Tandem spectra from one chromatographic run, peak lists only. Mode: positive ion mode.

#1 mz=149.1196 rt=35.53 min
[131.0516,100]
[132.1038,61]
[105.0352,46]
[103.0557,26]
[105.0721,18]
[116.0732,18]
[115.0774,18]
[121.1028,17]
[115.0409,17]
[132.0556,14]
[132.0790,13]
[107.0772,13]
[135.0012,13]
[131.0867,12]
[133.0670,11]
[122.1013,10]
[117.0614,9]
[116.9877,9]
[121.0317,9]
[114.0946,9]
[121.0668,8]
[130.0871,8]
[113.0627,7]
[130.0515,7]
[98.9782,5]
[133.0336,5]
[120.9842,5]
[114.0569,5]
[106.0396,4]
[122.0697,4]
[131.0251,4]
[138.9927,4]
[106.0701,4]
[135.0734,4]
[134.9569,4]
[113.0371,4]

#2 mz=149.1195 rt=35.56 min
[131.0519,100]
[132.1045,68]
[105.0355,45]
[116.0724,26]
[105.0713,20]
[134.9978,19]
[103.0563,19]
[116.9879,16]
[115.0414,15]
[131.0858,14]
[121.1034,14]
[117.0736,13]
[121.0656,11]
[132.0546,10]
[132.0828,10]
[114.0944,10]
[107.0784,9]
[130.0524,9]
[133.0855,9]
[98.9781,9]
[115.0790,8]
[121.0308,8]
[113.0630,8]
[133.0667,7]
[120.9824,7]
[138.9933,7]
[122.0995,6]
[131.0188,6]
[133.0350,5]
[147.0466,5]
[130.0882,5]
[135.9625,4]
[122.0659,4]
[106.0694,4]
[135.0702,4]
[130.1264,4]

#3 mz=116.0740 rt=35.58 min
[116.0727,100]
[100.0827,1]
[100.9950,1]
[99.0449,1]
[97.0876,1]
[98.0717,1]
[98.9923,1]

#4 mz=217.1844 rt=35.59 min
[111.1188,100]
[129.0715,22]
[129.1294,20]
[183.1042,19]
[173.0842,16]
[202.9919,16]
[169.0888,11]
[155.0741,11]
[184.9823,11]
[111.0459,9]
[151.0779,9]
[125.0983,9]
[175.1205,6]
[170.9805,6]
[125.0614,6]
[147.0808,5]
[149.1352,5]
[112.1221,5]
[123.0823,5]
[165.0953,5]
[140.9908,5]
[175.0305,4]
[167.1467,4]
[121.1026,4]
[138.9756,4]
[141.0931,4]
[109.1036,4]
[139.1143,4]
[137.0985,3]
[157.0889,3]
[203.1293,3]
[139.0767,3]
[203.0233,3]
[152.9717,3]
[188.9739,3]
[155.1069,3]

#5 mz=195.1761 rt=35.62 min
[177.1672,100]
[167.0259,55]
[121.1034,35]
[149.0144,29]
[167.9766,26]
[163.0419,16]
[163.0780,13]
[137.1350,12]
[161.0987,12]
[107.0874,12]
[181.0119,11]
[131.0042,10]
[177.0109,10]
[178.1705,8]
[135.1186,8]
[179.1108,8]
[149.9722,7]
[181.9910,7]
[162.9618,7]
[185.0360,6]
[180.9761,5]
[113.0984,5]
[105.9368,5]
[123.9472,5]
[109.1028,5]
[166.9894,4]
[195.1770,4]
[167.0723,4]
[125.0986,4]
[121.0672,4]
[139.1131,4]
[149.1358,3]
[163.0026,3]
[119.0875,3]
[177.0948,3]
[153.9689,3]

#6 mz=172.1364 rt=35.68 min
[109.1033,100]
[158.9658,79]
[155.1095,77]
[141.0159,72]
[126.9466,51]
[137.0981,50]
[144.9502,33]
[112.9679,26]
[157.9675,25]
[139.1140,23]
[111.0830,23]
[119.0877,21]
[153.0105,20]
[114.0939,20]
[134.9989,20]
[125.0982,19]
[107.0875,18]
[162.9618,17]
[113.0607,16]
[137.1342,14]
[116.9877,13]
[113.0983,13]
[140.9534,13]
[116.1075,13]
[128.9460,11]
[155.1470,10]
[155.0725,10]
[153.0948,10]
[135.1209,10]
[141.0920,9]
[154.1281,9]
[153.1328,9]
[138.9946,9]
[120.9832,8]
[109.0658,8]
[154.0965,8]

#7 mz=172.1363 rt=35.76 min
[109.1031,100]
[158.9651,89]
[155.1101,73]
[141.0154,61]
[137.0980,54]
[126.9468,52]
[144.9500,37]
[114.0926,32]
[162.9615,31]
[112.9678,29]
[119.0872,28]
[153.0108,23]
[139.1146,22]
[172.1358,22]
[157.9682,21]
[137.1345,20]
[107.0868,20]
[116.9883,18]
[111.0821,18]
[153.1292,18]
[134.9991,17]
[155.0748,14]
[154.1259,14]
[135.1184,14]
[140.9549,14]
[153.0939,14]
[159.0246,14]
[141.0929,12]
[109.0669,12]
[125.0985,11]
[128.9456,11]
[116.1091,11]
[155.1431,11]
[113.0632,10]
[96.9642,10]
[140.1169,10]

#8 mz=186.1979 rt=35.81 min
[141.0161,100]
[133.1035,95]
[107.0875,86]
[123.1191,54]
[109.1028,53]
[151.1144,46]
[172.9798,40]
[105.0721,23]
[158.9630,17]
[111.0818,15]
[154.9678,15]
[169.1258,14]
[109.0665,12]
[159.0263,11]
[123.0819,10]
[169.0884,10]
[141.1389,9]
[134.1071,8]
[114.0926,8]
[108.0907,8]
[140.9510,8]
[153.0101,8]
[123.0056,7]
[126.9666,7]
[125.0987,7]
[151.0772,7]
[134.9981,6]
[155.0331,6]
[155.1103,6]
[119.0876,6]
[116.9877,5]
[137.0977,5]
[113.0211,5]
[121.1039,5]
[171.9856,5]
[152.9511,5]

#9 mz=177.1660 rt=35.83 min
[149.0247,100]
[163.0479,100]
[129.0570,60]
[177.1669,58]
[121.1033,53]
[167.0267,44]
[115.0772,24]
[159.0831,22]
[161.0830,22]
[143.0728,19]
[111.0463,19]
[107.0876,17]
[131.0883,17]
[162.9615,17]
[164.0498,15]
[158.9662,12]
[135.1198,11]
[117.0715,9]
[131.0049,9]
[101.0612,8]
[150.0292,8]
[148.9464,8]
[100.9599,8]
[127.0528,8]
[145.0371,8]
[121.0301,8]
[141.0927,7]
[144.0695,7]
[166.9566,7]
[112.9924,7]
[144.9505,6]
[145.0756,6]
[109.1028,5]
[122.1065,5]
[100.0782,5]
[119.0871,5]

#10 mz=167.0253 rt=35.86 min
[111.0226,100]
[153.0097,41]
[134.9988,33]
[116.9880,25]
[138.9938,12]
[120.0836,9]
[139.0545,9]
[120.9833,9]
[105.0354,6]
[139.0281,4]
[135.0462,3]
[121.0187,3]
[121.0856,3]
[167.0255,3]
[98.9770,2]

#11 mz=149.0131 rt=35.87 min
[131.0521,100]
[132.1025,59]
[105.0355,52]
[116.0725,49]
[121.1033,29]
[134.9986,28]
[103.0561,27]
[105.0723,23]
[115.0404,18]
[116.9877,17]
[130.0534,16]
[115.0783,15]
[121.0653,14]
[107.0846,14]
[117.0707,14]
[131.0887,13]
[117.0634,12]
[133.0645,12]
[138.9943,11]
[114.0917,10]
[132.0541,9]
[130.0869,9]
[113.0632,9]
[133.0334,9]
[113.0262,8]
[106.0680,8]
[122.0991,8]
[121.0299,7]
[123.0847,7]
[98.9757,7]
[116.0434,7]
[114.0569,6]
[120.9827,6]
[119.0879,6]
[122.0623,6]
[130.1271,5]

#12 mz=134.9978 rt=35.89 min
[109.0126,100]
[107.0503,57]
[107.0873,35]
[116.0731,27]
[134.9999,23]
[117.0729,22]
[105.0717,18]
[116.9868,16]
[133.0300,14]
[103.0412,10]
[108.0822,9]
[121.0912,8]
[106.0750,8]
[120.9856,7]
[119.0874,7]
[115.0574,6]
[118.0651,6]
[102.0910,6]
[108.0543,5]
[121.9689,5]
[120.0806,5]
[119.0718,5]
[104.0580,4]
[98.9768,4]
[116.1133,4]
[113.0367,3]
[99.0438,3]
[108.0037,3]
[121.0629,3]
[120.0537,3]
[112.0308,3]

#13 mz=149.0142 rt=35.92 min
[131.0524,100]
[132.1044,55]
[105.0354,50]
[116.0718,41]
[134.9991,28]
[121.1033,23]
[105.0730,21]
[132.0832,21]
[116.9878,19]
[103.0571,18]
[115.0400,17]
[130.0534,16]
[115.0768,16]
[113.0622,15]
[133.0672,15]
[132.0544,13]
[114.0922,12]
[117.0619,11]
[130.0878,11]
[121.0688,11]
[121.0323,10]
[107.0782,9]
[119.0901,8]
[113.0369,7]
[102.0563,7]
[114.0602,7]
[133.0984,7]
[138.9928,6]
[98.9778,6]
[117.0952,6]
[107.0524,6]
[106.0732,6]
[129.0719,6]
[123.0823,5]
[106.0373,5]
[122.0989,5]

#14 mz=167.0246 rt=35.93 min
[111.0226,100]
[153.0099,62]
[134.9988,47]
[116.9879,35]
[138.9936,17]
[120.0832,14]
[120.9831,11]
[105.0358,9]
[139.0538,9]
[135.0460,5]
[139.0292,5]
[167.0256,4]
[121.0863,4]
[121.0189,4]
[121.0996,4]
[151.0993,3]
[149.0247,3]
[149.0621,3]
[98.9768,2]
[150.0946,2]
[102.9717,2]
[107.0874,2]
[109.0671,2]

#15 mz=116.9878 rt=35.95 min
[100.1140,100]
[115.0574,19]
[100.0775,18]
[99.0452,8]
[101.0590,3]
[101.0003,2]
[116.9869,2]

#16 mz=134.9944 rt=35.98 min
[109.0127,100]
[107.0512,57]
[107.0878,32]
[117.0741,23]
[116.0725,22]
[120.0824,12]
[102.0937,12]
[105.0723,11]
[116.9891,11]
[121.0900,10]
[108.0828,9]
[133.0302,9]
[103.0426,8]
[106.0723,8]
[121.9691,7]
[118.0686,7]
[120.9829,7]
[115.0562,7]
[117.0986,5]
[102.9734,4]
[108.0025,3]
[119.0863,3]
[98.9766,3]
[99.0452,3]
[119.0354,3]
[108.0518,2]
[118.0350,2]
[104.0505,2]

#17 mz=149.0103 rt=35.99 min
[131.0512,100]
[132.1038,66]
[116.0727,44]
[105.0350,40]
[134.9976,26]
[121.1031,23]
[103.0563,22]
[107.0739,18]
[131.0851,17]
[116.9881,17]
[105.0718,17]
[132.0816,16]
[115.0400,15]
[130.0899,15]
[113.0610,14]
[121.0670,12]
[130.0536,12]
[114.0934,11]
[115.0776,11]
[117.0744,10]
[98.9751,8]
[133.0310,8]
[121.0313,8]
[123.0822,8]
[131.0211,7]
[117.0899,7]
[132.0507,7]
[120.0885,7]
[106.0693,6]
[138.9999,6]
[102.0553,6]
[120.9824,6]
[133.0675,6]
[117.0586,5]
[114.0585,5]
[122.0597,5]

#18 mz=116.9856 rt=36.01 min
[100.1140,100]
[100.0779,15]
[115.0553,11]
[99.0487,9]
[101.0636,3]
[98.9986,3]
[114.0405,2]

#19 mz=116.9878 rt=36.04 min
[100.1138,100]
[100.0770,26]
[115.0569,18]
[101.0610,5]
[98.0713,4]
[100.9934,4]
[100.0505,3]
[99.0770,2]

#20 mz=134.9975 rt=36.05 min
[109.0130,100]
[107.0511,63]
[107.0873,35]
[117.0729,24]
[116.0737,21]
[134.9998,21]
[105.0712,14]
[133.0315,14]
[116.9882,12]
[106.0739,12]
[103.0402,12]
[121.0919,11]
[118.0687,10]
[119.0865,10]
[108.0873,10]
[103.0557,9]
[102.0930,9]
[121.9690,8]
[120.0859,8]
[108.0062,6]
[115.0578,5]
[120.9837,5]
[108.0564,5]
[119.0527,4]
[120.0443,4]
[104.0607,3]
[117.1170,3]
[124.0767,3]

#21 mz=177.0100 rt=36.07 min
[163.0480,100]
[149.0247,85]
[121.1033,56]
[167.0256,49]
[129.0566,33]
[159.0820,21]
[107.0878,19]
[115.0774,17]
[161.0845,17]
[162.9608,15]
[143.0733,15]
[131.0876,14]
[111.0463,13]
[158.9661,11]
[135.1194,11]
[144.0682,11]
[131.0031,10]
[164.0490,10]
[117.0730,9]
[145.0376,8]
[141.0922,7]
[109.1048,7]
[112.9925,7]
[150.0311,6]
[145.0777,6]
[127.0531,6]
[100.9600,5]
[148.9476,5]
[144.9490,5]
[166.9568,5]
[113.0730,5]
[116.0726,4]
[127.0770,4]
[105.0731,4]
[121.0308,4]
[101.0622,4]

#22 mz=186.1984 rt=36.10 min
[141.0163,100]
[133.1036,92]
[107.0877,69]
[109.1033,55]
[172.9802,46]
[123.1187,45]
[151.1141,41]
[141.1406,36]
[186.1970,24]
[105.0718,24]
[158.9641,20]
[111.0819,16]
[159.0277,15]
[155.1559,14]
[109.0664,13]
[154.9677,13]
[115.1246,11]
[113.0207,11]
[169.1260,11]
[173.1203,9]
[123.0831,9]
[140.9517,9]
[155.1098,8]
[123.0055,8]
[155.0319,7]
[153.0113,7]
[134.1061,7]
[169.0907,7]
[114.0934,7]
[129.1409,7]
[108.0912,7]
[126.9659,7]
[125.0987,6]
[119.0875,6]
[152.9514,6]
[121.1035,6]

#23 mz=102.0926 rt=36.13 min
[102.0933,100]
[99.0643,1]
[100.0669,1]

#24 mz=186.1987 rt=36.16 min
[141.0165,100]
[133.1033,68]
[107.0874,59]
[109.1026,44]
[123.1185,37]
[172.9796,37]
[151.1143,34]
[105.0718,20]
[158.9633,18]
[109.0665,13]
[159.0262,13]
[154.9681,13]
[111.0825,11]
[169.1249,11]
[140.9515,10]
[141.1405,10]
[169.0877,9]
[123.0055,9]
[134.1071,7]
[153.0114,7]
[137.0971,7]
[114.0929,7]
[123.0813,7]
[125.0983,7]
[155.1093,6]
[171.9843,6]
[155.0312,6]
[119.0858,5]
[152.9510,5]
[173.1205,5]
[151.0771,5]
[113.0207,5]
[134.9988,4]
[108.0907,4]
[127.0781,4]
[155.1548,4]

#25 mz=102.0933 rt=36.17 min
[102.0937,100]
[100.0740,1]

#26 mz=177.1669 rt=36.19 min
[163.0481,100]
[149.0246,99]
[177.1667,58]
[167.0262,57]
[129.0565,48]
[121.1036,47]
[161.0841,25]
[111.0454,23]
[115.0777,22]
[143.0725,22]
[159.0821,21]
[162.9618,20]
[131.0881,18]
[107.0871,17]
[117.0726,16]
[164.0500,15]
[158.9669,14]
[145.0367,12]
[131.0044,12]
[135.1200,10]
[150.0303,9]
[144.0679,9]
[145.0785,9]
[144.9496,8]
[148.9447,8]
[101.0609,7]
[141.0932,7]
[112.9937,7]
[166.9592,6]
[109.1022,6]
[100.9596,6]
[121.0314,5]
[116.0736,5]
[127.0525,5]
[162.1069,4]
[105.0718,4]

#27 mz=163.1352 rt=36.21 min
[149.0316,100]
[145.0674,77]
[121.0669,57]
[117.0715,54]
[105.0352,52]
[122.0982,37]
[132.0833,21]
[129.0575,20]
[147.0466,20]
[115.0554,19]
[131.0211,16]
[150.0318,16]
[147.0641,14]
[130.0601,13]
[153.9679,13]
[144.0678,13]
[116.0737,12]
[135.9591,12]
[120.1031,12]
[115.0772,11]
[127.0789,11]
[146.0692,11]
[111.0451,10]
[134.0703,10]
[107.0846,9]
[145.1242,8]
[122.0694,8]
[106.0673,7]
[133.0319,7]
[135.0829,7]
[135.0469,7]
[99.9380,7]
[149.9728,7]
[113.0618,6]
[105.0719,6]
[131.0717,6]

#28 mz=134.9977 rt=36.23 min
[109.0124,100]
[107.0509,43]
[107.0872,26]
[116.0731,22]
[134.9993,16]
[116.9879,14]
[117.0716,12]
[133.0314,10]
[102.0925,10]
[103.0404,9]
[118.0660,9]
[105.0714,9]
[121.0912,7]
[106.0739,6]
[120.9802,6]
[108.0843,6]
[108.0513,6]
[115.0548,5]
[119.0896,5]
[120.0835,4]
[117.0949,3]
[108.0046,3]
[103.0994,2]
[98.9758,2]
[113.0365,2]
[121.9688,2]
[127.0436,2]

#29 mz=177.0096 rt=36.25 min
[163.0484,100]
[149.0243,97]
[167.0263,57]
[121.1033,46]
[129.0570,28]
[159.0823,26]
[115.0774,23]
[162.9617,23]
[161.0838,18]
[131.0877,18]
[143.0728,17]
[107.0876,17]
[111.0453,16]
[131.0035,13]
[158.9659,13]
[144.0682,13]
[127.0521,9]
[164.0497,9]
[135.1175,9]
[145.0377,8]
[100.9597,8]
[112.9941,8]
[117.0724,8]
[109.1036,8]
[166.9557,7]
[141.0926,7]
[144.9489,7]
[116.0735,7]
[113.0721,7]
[145.0739,6]
[148.9460,6]
[121.0302,6]
[150.0312,5]
[149.1341,5]
[177.0107,5]
[127.0766,5]

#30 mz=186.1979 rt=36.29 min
[141.0164,100]
[133.1037,91]
[107.0877,68]
[109.1031,53]
[123.1189,51]
[151.1143,45]
[172.9786,40]
[141.1410,26]
[158.9626,24]
[105.0719,23]
[111.0824,15]
[109.0667,14]
[169.1246,14]
[186.1948,12]
[154.9671,11]
[159.0274,9]
[173.1197,9]
[155.1564,9]
[123.0042,8]
[155.1096,8]
[113.0206,8]
[153.0106,8]
[137.1001,8]
[108.0906,7]
[123.0819,7]
[169.0923,7]
[155.0324,7]
[114.0942,7]
[125.0975,7]
[151.0790,6]
[135.0004,6]
[115.1255,6]
[121.1031,6]
[119.0873,6]
[129.1400,6]
[122.9430,6]

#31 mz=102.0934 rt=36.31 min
[102.0931,100]
[43.9196,1]

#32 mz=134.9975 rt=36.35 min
[109.0125,100]
[107.0511,54]
[116.0725,25]
[107.0869,21]
[134.9987,19]
[105.0720,17]
[117.0745,17]
[116.9884,15]
[102.0925,10]
[133.0300,10]
[121.9691,9]
[103.0402,8]
[106.0699,8]
[118.0687,7]
[119.0883,6]
[115.0566,6]
[108.0850,6]
[120.0835,5]
[121.0901,5]
[116.1098,4]
[120.9828,4]
[119.0432,4]
[124.0759,2]
[113.0424,2]
[121.0461,2]
[102.9709,2]

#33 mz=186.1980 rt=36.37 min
[141.0162,100]
[133.1033,68]
[107.0873,51]
[109.1032,45]
[172.9802,39]
[123.1195,33]
[151.1149,29]
[158.9624,20]
[105.0719,18]
[111.0821,14]
[154.9679,13]
[109.0674,13]
[159.0276,9]
[153.0092,9]
[140.9511,9]
[169.1262,8]
[134.1068,8]
[169.0876,8]
[123.0057,8]
[155.0322,7]
[113.0210,7]
[137.0993,7]
[151.0779,7]
[114.0936,7]
[173.1205,6]
[123.0824,6]
[135.0001,5]
[155.1083,5]
[171.9845,5]
[127.0778,5]
[121.1038,5]
[108.0918,5]
[152.9494,5]
[125.0982,5]
[124.1233,5]
[116.9873,4]

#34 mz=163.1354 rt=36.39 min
[149.0321,100]
[145.0676,73]
[121.0666,68]
[105.0355,58]
[117.0722,56]
[122.0980,31]
[129.0570,30]
[147.0462,30]
[132.0825,26]
[115.0538,20]
[127.0781,17]
[120.1040,16]
[115.0424,16]
[131.0219,16]
[130.0616,16]
[153.9680,16]
[111.0462,16]
[147.0749,15]
[135.9585,15]
[115.0763,13]
[118.0754,12]
[150.0317,12]
[135.0831,11]
[116.0739,11]
[134.0711,10]
[107.0860,9]
[146.0728,9]
[106.0688,9]
[153.0466,9]
[131.0724,9]
[105.0720,9]
[144.0676,9]
[117.9465,8]
[127.1134,7]
[135.0458,7]
[99.9370,7]

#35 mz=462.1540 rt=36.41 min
[359.0354,100]
[445.1300,78]
[429.0975,61]
[167.0600,33]
[223.0659,19]
[446.1335,19]
[360.0358,13]
[225.0445,10]
[447.1075,10]
[430.1014,9]
[357.0574,9]
[149.0480,7]
[133.0891,6]
[239.0988,5]
[177.1159,3]
[285.2477,3]
[168.0646,3]
[299.2633,3]
[447.1648,3]
[448.1071,3]
[143.0732,2]
[299.0652,2]
[122.9266,2]

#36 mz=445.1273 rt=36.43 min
[359.0362,100]
[167.0587,82]
[223.0661,17]
[360.0363,16]
[225.0452,15]
[429.0983,11]
[133.0887,11]
[177.1176,8]
[149.0481,6]
[156.0831,5]
[168.0614,5]
[155.0717,5]
[357.0557,4]
[157.0809,4]
[430.0951,3]
[315.1899,3]
[239.0931,3]
[283.2201,3]
[149.1303,2]
[135.1172,2]

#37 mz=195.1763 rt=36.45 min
[177.1673,100]
[167.0260,79]
[149.0146,42]
[167.9768,34]
[121.1033,33]
[181.0114,14]
[177.0105,13]
[137.1347,12]
[131.0034,12]
[107.0876,12]
[166.9894,11]
[163.0424,10]
[163.0781,10]
[149.9719,10]
[181.9915,8]
[178.1713,8]
[185.0358,8]
[135.1190,7]
[161.0984,7]
[123.9479,6]
[105.9364,6]
[113.0982,5]
[162.9624,5]
[109.1032,5]
[167.0708,5]
[179.1103,5]
[163.0027,5]
[125.0986,4]
[98.9771,4]
[195.1767,4]
[180.9743,4]
[153.9689,4]
[153.0094,3]
[135.9585,3]
[136.9555,3]
[112.9934,3]

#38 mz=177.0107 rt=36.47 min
[153.0100,100]
[149.0246,87]
[163.0472,81]
[134.9988,75]
[167.0258,66]
[116.9880,64]
[105.0355,59]
[115.0775,57]
[116.0728,45]
[175.1206,43]
[165.0104,42]
[111.0460,41]
[163.0750,33]
[121.1031,31]
[138.9938,28]
[130.0997,26]
[114.0936,26]
[129.0572,25]
[161.0319,24]
[120.9828,23]
[151.0465,22]
[143.0728,22]
[162.9615,22]
[166.9892,22]
[158.9660,20]
[119.0879,20]
[159.0815,19]
[160.9629,19]
[123.0463,19]
[131.0878,17]
[161.0924,17]
[144.0697,16]
[139.0190,16]
[98.9770,15]
[144.9500,15]
[158.0961,14]

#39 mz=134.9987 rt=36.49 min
[109.0125,100]
[107.0513,51]
[107.0867,30]
[134.9995,29]
[116.0735,27]
[117.0746,22]
[116.9878,21]
[103.0423,12]
[106.0736,12]
[105.0714,11]
[119.0851,11]
[102.0962,10]
[108.0846,10]
[133.0316,9]
[118.0689,8]
[121.9670,7]
[108.0534,7]
[104.0567,7]
[113.0383,6]
[121.0904,6]
[118.0391,6]
[108.0051,5]
[115.0552,5]
[120.9815,5]
[119.0366,5]
[105.0353,4]
[99.0451,4]
[120.0836,4]
[98.9767,3]
[109.0716,3]
[120.0476,2]

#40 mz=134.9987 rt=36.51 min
[109.0126,100]
[107.0515,51]
[107.0880,32]
[116.0719,23]
[134.9991,20]
[117.0737,20]
[116.9875,15]
[103.0416,15]
[133.0319,15]
[121.9673,12]
[108.0825,11]
[105.0718,11]
[118.0670,9]
[119.0869,8]
[121.0922,8]
[102.0910,7]
[99.0443,6]
[115.0561,6]
[120.0836,5]
[108.0041,5]
[106.0739,5]
[116.1087,4]
[104.0481,4]
[120.9891,4]
[102.9735,3]
[121.0196,3]
[116.0351,2]
[101.0484,2]

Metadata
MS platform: Bruker qTOF
Preparation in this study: 1 micromolar amino acid standard mix analysed on a Bruker HD qTOF.
Material: amino acid standard mix, 1 micromolar
Run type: standard
Title: amino acid standard
Tags: Amino acid standard
Accession: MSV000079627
